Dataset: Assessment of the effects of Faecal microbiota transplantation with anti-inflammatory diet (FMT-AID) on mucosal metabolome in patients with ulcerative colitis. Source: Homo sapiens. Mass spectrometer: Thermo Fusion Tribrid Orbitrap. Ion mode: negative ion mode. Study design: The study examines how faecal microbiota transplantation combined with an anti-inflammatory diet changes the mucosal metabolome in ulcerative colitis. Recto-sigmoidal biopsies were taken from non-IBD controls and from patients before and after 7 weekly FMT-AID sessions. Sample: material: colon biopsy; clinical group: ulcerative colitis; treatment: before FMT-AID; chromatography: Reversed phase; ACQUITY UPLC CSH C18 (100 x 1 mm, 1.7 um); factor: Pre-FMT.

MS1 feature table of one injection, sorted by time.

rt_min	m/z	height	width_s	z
1.26	243.9684	9.3e4	7	-
1.26	96.9717	8.6e4	7	-
1.26	211.0013	7.7e4	46	-
1.26	357.0400	6.8e4	7	-
1.26	286.8438	5.6e4	28	-
1.26	194.9873	5.4e4	9	-
1.26	275.8902	4.7e4	7	-
1.26	138.9801	4.3e4	41	-
1.26	197.8166	4.1e4	27	-
1.26	222.8423	3.8e4	55	-
1.26	507.8887	3.1e4	28	-
1.26	609.0023	3.1e4	18	-
1.26	446.8967	2.9e4	30	-
1.26	548.9811	2.6e4	20	-
1.29	215.8864	1.9e5	12	-
1.29	502.0314	1.7e5	9	-
1.29	195.8056	1.2e5	9	-
1.29	160.9410	1.2e5	32	-
1.29	161.0262	1.2e5	9	-
1.29	126.9981	1.1e5	9	-
1.29	146.9830	1.0e5	11	-
1.29	536.0968	9.4e4	11	-
1.29	664.0848	9.3e4	9	-
1.29	208.9834	8.8e4	9	-
1.29	476.0756	8.7e4	11	-
1.29	114.0244	7.4e4	9	-
1.29	524.0136	6.3e4	9	-
1.29	338.0670	4.7e4	11	-
1.29	134.8915	4.4e4	25	-
1.29	288.9500	4.3e4	41	-
1.29	596.1184	4.2e4	9	-
1.29	448.0871	3.8e4	20	-
1.29	386.9275	3.4e4	30	-
1.29	137.8736	3.2e4	16	-
1.29	349.0549	3.2e4	7	-
1.29	336.8881	3.1e4	30	-
1.29	148.9800	2.9e4	7	-
1.29	558.9414	2.8e4	16	-
1.32	208.9623	1.9e5	34	-
1.32	297.0151	1.5e5	34	-
1.32	426.0363	1.1e5	11	-
1.32	328.0591	9.2e4	14	-
1.32	447.0320	7.6e4	37	-
1.32	542.0108	7.1e4	12	-
1.32	406.0027	6.3e4	12	-
1.32	194.9010	5.8e4	28	-
1.32	704.0649	3.9e4	9	-
1.32	172.8448	3.6e4	39	-
1.32	201.0171	3.5e4	7	-
1.32	250.9731	3.4e4	30	-
1.32	268.8709	3.2e4	28	-
1.32	288.8395	3.2e4	20	-
1.32	230.9443	3.0e4	25	-
1.32	314.8968	2.9e4	12	-
1.32	213.8027	2.6e4	18	-
1.32	498.9413	2.6e4	18	-
1.32	431.0262	2.5e4	18	-
1.32	342.0085	2.5e4	12	-
1.35	221.8346	1.9e5	41	-
1.35	371.0157	1.6e5	35	-
1.35	606.0876	1.5e5	19	-
1.35	294.9995	1.5e5	39	-
1.35	319.8120	1.2e5	34	-
1.35	347.0327	9.2e4	11	-
1.35	445.8885	9.2e4	34	-
1.35	175.8398	9.2e4	35	-
1.35	321.8090	7.7e4	34	-
1.35	188.8662	7.6e4	35	-
1.35	150.8894	5.8e4	25	-
1.35	298.9110	4.2e4	34	-
1.35	170.9022	4.2e4	18	-
1.35	588.0894	3.1e4	7	-
1.35	217.8834	2.9e4	7	-
1.35	450.8929	2.8e4	12	-
1.35	316.8543	2.6e4	12	-
1.35	225.8288	2.3e4	11	-
1.38	264.9984	2.5e5	11	-
1.38	176.8367	2.3e5	35	-
1.38	259.0164	1.8e5	9	-
1.38	173.8427	8.1e4	35	-
1.38	525.0289	6.8e4	7	-
1.38	448.8967	4.3e4	28	-
1.38	136.9175	3.9e4	50	-
1.38	388.9591	3.3e4	23	-
1.38	356.9544	2.8e4	23	-
1.38	178.8338	2.4e4	19	-
1.41	223.8317	1.3e5	39	-
1.41	541.0353	1.1e5	39	-
1.41	459.0685	1.0e5	34	-
1.41	264.9892	9.8e4	11	-
1.41	383.8881	9.2e4	25	-
1.41	197.7984	7.3e4	26	-
1.41	397.0411	5.7e4	11	-
1.41	443.0467	5.0e4	9	-
1.41	509.0858	4.4e4	12	-
1.41	168.0182	4.2e4	11	-
1.41	199.7940	3.6e4	21	-
1.41	274.8875	3.6e4	14	-
1.41	346.9925	3.5e4	12	-
1.41	206.8702	3.5e4	21	-
